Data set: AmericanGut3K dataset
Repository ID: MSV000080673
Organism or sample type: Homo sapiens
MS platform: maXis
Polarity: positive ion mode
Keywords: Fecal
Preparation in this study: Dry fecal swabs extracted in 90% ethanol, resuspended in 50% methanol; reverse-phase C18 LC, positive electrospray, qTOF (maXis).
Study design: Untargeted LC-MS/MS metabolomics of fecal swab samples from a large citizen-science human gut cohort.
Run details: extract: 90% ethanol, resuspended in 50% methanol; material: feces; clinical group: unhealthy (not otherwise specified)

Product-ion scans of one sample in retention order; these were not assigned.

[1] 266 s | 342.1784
tall, over 25%: 323.1680. medium, 5 to 25%: 107.0476 111.1146 121.0662 133.0633 147.0787 161.0961 171.0126 185.0289 199.0429 211.0386 213.0584 225.0584 279.2024 324.1718. short, up to 5%: 93.0689 119.0857 139.1150 159.1241 161.1343 325.1587 325.2076.

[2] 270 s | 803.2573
tall, over 25%: 527.1428 533.1600 640.2335 642.2323 678.1708 803.2629. medium, 5 to 25%: 440.1940 447.2335 448.2101 455.2247 466.1173 486.0968 507.0804 515.1658 516.1595 528.1488 530.1393 641.2374 651.2173 679.1664 768.7505 801.4062.

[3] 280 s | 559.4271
tall, over 25%: 117.0900 175.1319 233.1726 291.2177 541.3994 559.4269. medium, 5 to 25%: 169.1164 173.1311 176.1205 177.1060 259.1920 289.2178 293.2259 367.2643 389.2352 460.1876 483.3634 508.9858 542.3865 553.3621 557.3179 557.8403.

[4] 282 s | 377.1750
tall, over 25%: 377.1720. medium, 5 to 25%: 142.9904 147.9556 153.0945 161.1334 162.1347 171.1051 181.1366 199.1666 201.1405 223.0724 231.0681 239.1692 241.1811 263.1248 283.2062 285.1466 287.0235 299.1771 323.6801 359.2254 375.2125.

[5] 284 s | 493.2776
tall, over 25%: 493.2767. medium, 5 to 25%: 100.9606 121.0466 124.0777 131.0842 145.1008 163.1157 177.1099 186.1334 199.1282 211.0513 243.1710 303.1765 347.0279 375.0992 404.4689 419.2119 451.3273 452.7400 490.2451 490.3431 491.2737.

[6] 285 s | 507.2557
tall, over 25%: 507.2588. medium, 5 to 25%: 109.0998 145.0977 147.1228 187.1494 212.0891 373.1562 391.1929 409.1272 413.3314 437.2241 437.3067 441.3373 449.2488 455.3141 463.9854 469.3322 487.3352 492.3286 497.6665 504.3092 505.3463.

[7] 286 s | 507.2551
tall, over 25%: 507.2539. medium, 5 to 25%: 85.0634 107.0853 129.0956 142.9510 166.1008 199.0825 217.1300 261.1784 406.3220 413.3402 451.3157 461.1514 468.3412 469.3386 473.3333 474.3325 486.3351 487.3378 489.2347 491.3324 505.3244.

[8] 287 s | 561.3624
tall, over 25%: 561.3618. medium, 5 to 25%: 113.0959 133.0981 146.0600 146.0913 163.1463 205.1238 237.9835 243.1568 246.1332 254.1363 270.1526 317.1750 351.2686 363.0176 369.2602 409.1305 437.2187 483.1756 514.6277 541.3632 558.4179.

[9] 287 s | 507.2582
tall, over 25%: 507.2555. medium, 5 to 25%: 79.0520 145.0651 149.1324 165.0939 175.1343 177.0955 191.1864 204.1860 254.1917 265.3181 323.6963 329.1666 391.3199 395.2096 411.1742 437.2929 441.3300 468.3084 473.3266 491.3190 504.2712.

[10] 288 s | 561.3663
tall, over 25%: 561.3596. medium, 5 to 25%: 115.1124 117.0899 155.1054 161.1262 175.1082 177.1008 185.1351 217.0995 245.1533 351.1529 481.3644 516.9992 527.3604 541.3591 542.4075 543.2681 559.2778 559.3066 559.3345 559.3848 559.4110.

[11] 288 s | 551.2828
tall, over 25%: 551.2811. medium, 5 to 25%: 95.0851 103.0362 131.0825 133.0896 136.9980 144.0763 168.0970 205.0212 212.1785 227.8170 258.2072 319.1460 434.1889 435.2047 465.2652 478.9574 493.2890 493.9975 511.3180 518.3151 548.6534.

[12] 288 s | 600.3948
tall, over 25%: 87.0989 117.0529 121.0986 139.0327 145.0960 175.1030 177.0465 177.1075 185.1057 191.1266 205.1200 225.1828 237.1393 253.1665 467.2734 479.2406 483.8012 539.2388 584.3433 597.3179 598.3096 600.3929.

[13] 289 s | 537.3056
tall, over 25%: 537.2993. medium, 5 to 25%: 107.0869 117.0909 120.0823 125.0901 145.0988 177.1112 195.1385 265.1830 294.1327 357.2099 393.2742 399.2333 423.0985 427.1194 488.1874 498.2789 509.1019 518.3210 519.2971 535.3047 535.3516.

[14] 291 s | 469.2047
tall, over 25%: 467.2239 469.2067. medium, 5 to 25%: 147.1154 407.2091 409.1833. short, up to 5%: 91.0536 111.0781 119.0824 133.0623 148.1208 227.1424 287.1534 289.1385 329.1545 347.1813 348.1920 349.1590 364.1760 408.2173 409.3108 410.2050 467.2978.

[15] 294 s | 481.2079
tall, over 25%: 133.0860 479.2972 481.2063. medium, 5 to 25%: 89.0594 107.0866 131.0445 145.1049 177.1146 203.1772 275.2155 279.1924 299.2454 301.1333 312.2068 349.8349 391.1486 421.1976 429.2048 431.2401 432.1404 433.1315 463.3376.

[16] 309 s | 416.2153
tall, over 25%: 119.0846. medium, 5 to 25%: 120.0886 135.0800. short, up to 5%: 416.2176.

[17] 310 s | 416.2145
tall, over 25%: 119.0842. medium, 5 to 25%: 120.0879 135.0792. short, up to 5%: 129.0554 414.1341.

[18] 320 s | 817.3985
tall, over 25%: 361.0358 817.4026. medium, 5 to 25%: 137.1294 153.1304 182.0011 183.0150 203.0190 241.0291 281.1671 341.2083 373.1810 379.0486 402.1883 440.3756 441.3767 503.2432 505.1257 597.8153 648.1978 813.4896 815.3616 815.4726.

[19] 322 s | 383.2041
tall, over 25%: 383.2089. medium, 5 to 25%: 84.0822 85.0986 95.0814 107.0785 129.0651 145.1011 159.1163 185.1207 214.1438 225.0831 233.1030 241.0896 253.1935 263.1525 268.0908 269.2184 307.2635 339.1993 349.2051 365.2236 365.2779.

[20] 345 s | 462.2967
tall, over 25%: 462.2949. medium, 5 to 25%: 115.0508 125.9421 133.1056 135.0802 155.0099 247.1651 290.2826 308.2946 379.0878 388.2645 397.1068 398.1202 413.2976 415.1819 417.0963 433.1928 440.1655 441.3472 444.2767 458.1628 459.2868.

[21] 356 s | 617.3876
tall, over 25%: 245.9364 393.9703 540.0042 617.3889. medium, 5 to 25%: 212.9158 246.9197 247.9314 248.9143 267.9394 269.9349 277.0890 287.9474 289.9431 311.9471 329.9560 331.9531 351.9603 413.9768 455.9862 475.9932 477.9911 558.0179.

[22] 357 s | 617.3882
tall, over 25%: 540.0058 617.3875. medium, 5 to 25%: 89.0588 245.9366 246.9189 247.9345 254.9274 267.9404 269.9361 277.0881 289.9422 309.9504 329.9539 331.9533 351.9573 393.9691 413.9713 455.9868 475.9942 477.9897 525.3466 558.0134.

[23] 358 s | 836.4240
tall, over 25%: 183.1181 197.1321 209.1310 223.1476 279.2080 339.2308 340.2363 399.2541 759.3778 760.3690 781.3655 836.4299. medium, 5 to 25%: 131.0825 145.1003 167.0818 195.1135 199.1467 540.3163 541.2742 719.3514 721.3386 834.4600.

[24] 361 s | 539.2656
tall, over 25%: 537.2646 539.2672. medium, 5 to 25%: 89.0606 123.1142 133.0840 417.2174 417.2574 439.2469 451.2209 511.2731 537.3406. short, up to 5%: 87.0453 161.1196 241.2079 322.0264 433.2085 436.2140 437.2225 466.2237 477.2370 481.2667 536.9714.

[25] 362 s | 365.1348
tall, over 25%: 365.1393. medium, 5 to 25%: 81.0740 151.1478 216.0924 233.1703 279.1683 315.2020 346.1993. short, up to 5%: 243.0951 305.2070.

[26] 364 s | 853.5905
tall, over 25%: 853.5894. medium, 5 to 25%: 849.6308. short, up to 5%: 89.0600 117.0954 119.0810 133.0844 177.1103 195.1167 244.8195 245.1878 247.2069 291.2310 339.1608 385.1769 421.2288 490.2851 512.2714 593.3866 850.6169 851.4016 851.4752 851.5555.

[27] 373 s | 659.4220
tall, over 25%: 89.0590 133.0854 177.1122 656.4424 659.4231. medium, 5 to 25%: 87.0421 121.0645 144.0769 165.0910 199.1248 221.1379 243.1490 247.2054 265.1640 291.2325 335.2563 647.9305 648.4348 650.4016 650.9100 656.9438 657.4418.

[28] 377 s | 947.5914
tall, over 25%: 947.5943. medium, 5 to 25%: 943.6347. short, up to 5%: 89.0575 117.0697 133.0839 135.1148 161.0958 211.1468 247.2041 274.1472 287.1459 291.2303 292.2358 419.2246 479.2494 828.4689 861.4821 862.4746 885.4539 893.4666 944.6463 945.6544.

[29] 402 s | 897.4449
tall, over 25%: 897.4494. medium, 5 to 25%: 395.2928 537.3185 597.3436 657.3693 717.3939 777.3962 778.4092 837.4293 838.4280 895.4644 895.5939. short, up to 5%: 120.0872 147.1124 163.1339 538.3412 775.4180 835.4440 839.4294 893.4603 893.5265 894.5059.

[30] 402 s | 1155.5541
tall, over 25%: 1153.5751 1155.5608. medium, 5 to 25%: 211.1510 675.3908 733.3721 795.4066 855.4351 915.4766 973.5163 975.4968 1035.5171 1036.5209 1095.5446 1096.5374 1152.5485. short, up to 5%: 119.0852 173.1340 185.1302 605.4003 853.4699 857.4899 1152.6134.

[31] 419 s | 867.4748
tall, over 25%: 865.4908 867.4739. medium, 5 to 25%: 507.3393 627.3839 687.4159 747.4286 748.4402 805.4882 807.4504 808.4489 863.4878 864.4783. short, up to 5%: 135.1189 161.1281 201.1637 565.3936 567.3734 568.3776 685.4332 688.4174 745.4421 749.4507.

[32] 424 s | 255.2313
tall, over 25%: 81.0681 83.0836 97.0988 101.0591 111.0805 123.1186 135.1088 139.1089 150.1343 153.1655 163.1451 165.1239 177.1633 180.0951 213.1888 219.2081 236.1994 237.2184 238.2257 255.2347. medium, 5 to 25%: 111.1110.

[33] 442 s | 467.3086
tall, over 25%: 89.0590 133.0841 467.3056. medium, 5 to 25%: 115.0752 124.0763 144.0763 151.1123 155.1003 177.1102 243.1492 245.1107 254.1454 270.2013 345.2830 351.2025 351.7010 352.2123 401.8945 415.2388 434.1022 438.8598 465.3112.

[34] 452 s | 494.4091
tall, over 25%: 133.0837 283.2633. medium, 5 to 25%: 85.1008 89.0607 97.1020 134.0925 177.1087 283.1757 284.1753 284.2663 477.3760 494.4034. short, up to 5%: 86.0981 87.0400 109.1005 163.1417 173.1382 218.1705 285.2665 295.0395 315.3011 478.3794.

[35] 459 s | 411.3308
tall, over 25%: 173.0942 191.1068 411.3257. medium, 5 to 25%: 81.0726 83.0841 97.0983 117.0666 121.0989 147.0778 158.0733 174.1025 175.1107 177.1649 187.1116 192.1066 225.1245 227.1429 253.1588 393.3161 395.3376 409.2885. short, up to 5%: 145.0937.

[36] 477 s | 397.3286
tall, over 25%: 397.3321. medium, 5 to 25%: 109.0988 127.1214 139.0347 151.1489 175.1477 199.0526 213.1277 215.8007 216.1655 219.1922 221.8954 271.1572 271.1976 379.3024 394.8051 395.3287. short, up to 5%: 185.1263 193.1935 221.1517 255.1724 378.3281.

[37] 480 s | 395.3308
tall, over 25%: 125.1311 377.3196 395.3333. medium, 5 to 25%: 81.0708 83.0834 109.1003 155.0837 169.1044 197.1316 199.1442 211.1485 213.1664 223.1468 229.1526 251.1772 253.1935 269.1896 271.2032 307.2409 311.2346 312.2510 393.3096.

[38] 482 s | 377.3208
tall, over 25%: 83.0868 91.0536 125.1285 145.0983 148.0345 149.0142 159.1239 161.0238 163.1464 183.1340 187.1479 191.1722 203.1866 209.1404 217.1972 237.1636 251.1792 252.1686 294.2149 319.2990 361.1795 375.2563.

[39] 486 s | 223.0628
tall, over 25%: 207.0328 223.0608. medium, 5 to 25%: 125.0969 132.9593 138.9693 139.0733 156.9815 177.9546 182.9582 196.9885 200.9740 209.0163.

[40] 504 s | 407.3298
tall, over 25%: 98.9829 405.3195 407.3311. medium, 5 to 25%: 121.0608 128.9350 145.0654 161.1319 173.1001 175.1497 189.0647 195.1188 202.1383 206.9989 217.1784 217.1899 245.2189 248.0641 292.2140 304.8064 388.3428 405.1858 405.3652.

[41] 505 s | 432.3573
tall, over 25%: 98.9834 191.1068 432.3602. medium, 5 to 25%: 121.1040 125.1001 145.0634 151.0744 163.0739 164.0826 165.0896 166.0925 177.1517 179.0006 248.1720 250.1328 267.1651 287.0738 325.3093 414.3500 415.3543 430.3805. short, up to 5%: 167.0845.

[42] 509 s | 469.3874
tall, over 25%: 469.3878. medium, 5 to 25%: 466.2948 466.5364 467.3319 467.5363. short, up to 5%: 81.0683 93.0656 127.0543 135.1200 144.0936 150.0963 175.1534 177.8713 229.0496 235.1717 264.1133 289.2909 347.2599 401.2186 409.2230 466.3591 467.3802.

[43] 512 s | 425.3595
tall, over 25%: 425.3598. short, up to 5%: 86.0962 87.0374 97.0991 109.0956 117.0931 177.1655 199.1478 200.0623 223.1004 231.1641 233.1881 241.1529 259.2060 297.2500 305.3111 367.3399 377.9430 393.3517 411.3652 423.3170 423.3547.

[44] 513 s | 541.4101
tall, over 25%: 541.4078. medium, 5 to 25%: 83.0832 87.0424 90.0607 99.0828 117.0880 131.0685 142.0234 149.1333 155.1035 215.1221 267.2678 269.2655 282.2734 283.2805 284.2811 299.3124 300.3111 311.2990 538.5413 539.3904 539.4437.

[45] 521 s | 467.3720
tall, over 25%: 467.3688. medium, 5 to 25%: 89.0579 107.0832 109.1036 163.1501 176.2127 177.1597 182.1623 209.0653 216.1435 230.0335 239.1506 331.1771 341.2945 465.3604. short, up to 5%: 124.9959 133.0819 147.1189 196.1217 218.1607 311.2317 421.3487.

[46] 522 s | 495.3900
tall, over 25%: 98.9831. medium, 5 to 25%: 116.9935 155.0097 173.0213 229.1550 267.1706 435.3619 436.3600 457.3400. short, up to 5%: 113.1326 151.1336 151.1526 161.1017 166.1100 169.0487 207.2079 229.0479 250.1806 286.1878 303.2146 453.3126 493.4171.

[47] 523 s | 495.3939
tall, over 25%: 98.9836. medium, 5 to 25%: 267.1713 435.3600 436.3620. short, up to 5%: 81.0697 85.1013 87.0438 268.1750 457.3395 493.2313.

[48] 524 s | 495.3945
tall, over 25%: 98.9834 435.3590. medium, 5 to 25%: 267.1696 436.3719 457.3454. short, up to 5%: 116.9928 173.0185 268.1725 431.9722 493.5519.

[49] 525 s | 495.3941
tall, over 25%: 98.9828. medium, 5 to 25%: 267.1703 268.1700 435.3572 457.3464. short, up to 5%: 116.9964 155.0070 289.1520 436.3546 437.3597 476.4666 493.5584.

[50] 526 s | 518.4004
tall, over 25%: 84.0441 98.9832 515.3506. medium, 5 to 25%: 80.0477 97.1020 101.0571 116.9950 117.0489 133.0852 159.0820 162.1104 173.1268 178.1679 245.2341 267.1671 269.2130 281.2169 299.0639 420.2984 435.3571 436.3653 516.3514.

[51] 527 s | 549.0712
tall, over 25%: 117.0901 175.1322 233.1734. medium, 5 to 25%: 87.0411 99.0787 101.0943 108.0836 112.0033 114.0901 118.0930 146.1115 175.1024 176.1309 204.1613 291.2172 392.9106 494.0103 547.3983. short, up to 5%: 98.9829 225.1625 429.3836 487.4586.

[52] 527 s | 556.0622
tall, over 25%: 81.0309 117.0908 124.0855 175.1311 215.1428. medium, 5 to 25%: 83.0835 99.0824 108.0859 115.0759 198.0528 233.1759 254.2218 264.2742 282.2753 331.2053 390.2650 408.3018 466.4019 505.3307 507.4268 554.4131 554.4503.

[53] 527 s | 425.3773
tall, over 25%: 425.3814. medium, 5 to 25%: 89.0581 95.0858 111.0865 117.0908 127.1515 147.1154 149.1300 159.1156 173.1270 189.1642 191.1408 205.2025 207.1681 231.1741 231.2083 259.2424 269.2234 285.2583 287.2316 407.3662 423.3590.

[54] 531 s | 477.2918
tall, over 25%: 98.9835. medium, 5 to 25%: 116.9924 267.1737 435.3585. short, up to 5%: 436.3615.

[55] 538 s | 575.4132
tall, over 25%: 117.0917 186.1252 233.1715. medium, 5 to 25%: 81.0297 87.0798 101.0775 146.1115 175.1297 176.1343 204.1512 215.1458 242.2035 244.1656 259.8557 273.1819 339.3321 351.7774 371.2353 429.2885 573.3751 573.4910 575.4097.

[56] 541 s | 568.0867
tall, over 25%: 282.2793 310.3099 565.5674 566.5706. medium, 5 to 25%: 117.0915 175.1328 281.2951 283.2821 299.3050 309.3259 311.3129 327.3374. short, up to 5%: 300.3149 312.3167 328.3401.

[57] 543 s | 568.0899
tall, over 25%: 282.2777 310.3097 565.5658 566.5720. medium, 5 to 25%: 117.0891 146.1094 175.1321 233.1717 281.2921 283.2830 299.3058 300.3085 309.3275 311.3113 327.3335. short, up to 5%: 204.1524 291.2207 312.3179 328.3396.

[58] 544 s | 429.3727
tall, over 25%: 165.0909 429.3744. medium, 5 to 25%: 95.0831 137.0940 149.0920 163.1100 166.0935 173.0957 177.0876 191.1059 427.3106. short, up to 5%: 81.0690 109.0947 167.0682 185.1311 187.1072 203.1463 205.1247 219.1498 233.1417 290.2108 345.2858.

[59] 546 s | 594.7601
tall, over 25%: 117.0906 233.1738. medium, 5 to 25%: 87.0433 115.0722 131.0290 175.1289 176.1376 186.1146 204.1557 221.1555 251.1918 267.2399 291.2201 299.0794 311.3095 319.2524 327.3349 358.7730 435.2861 545.3754 591.4891 592.3826.

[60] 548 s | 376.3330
tall, over 25%: 151.0745 166.0977 376.3313. medium, 5 to 25%: 133.0665 135.0788 136.0868 152.0799 166.0375 179.1007 183.1127 253.1870 334.2896 336.1802 357.2289. short, up to 5%: 156.0868 165.0920 185.1313 235.1655 245.2065 319.1984 374.3756.

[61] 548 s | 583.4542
tall, over 25%: 583.4549. medium, 5 to 25%: 137.1088 175.1301 558.0200 580.5298 581.4218. short, up to 5%: 81.0274 117.0880 176.1308 228.1643 233.1715 245.2267 284.2815 405.4193 475.4395 561.3459 562.5214 563.5756 581.2818 581.3268 581.5229 581.9083.

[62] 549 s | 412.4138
tall, over 25%: 412.4176. medium, 5 to 25%: 111.0423 111.1099 160.0791 201.0863 213.1733 232.2137 242.2855 333.2109 340.1683 395.3849 410.3997 410.4676. short, up to 5%: 149.0952 159.1141 165.0907 217.1976 219.1310 270.1967 320.3262 367.3142 394.4015.

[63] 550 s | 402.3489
tall, over 25%: 402.3489. medium, 5 to 25%: 136.0502 137.0591 138.0643 177.0897. short, up to 5%: 79.0558 113.1287 121.0626 149.0549 149.0988 150.0653 154.0593 162.0651 163.0751 178.0954 192.1110 221.2179 245.2208 254.9259 400.2222 400.2867 400.3680.
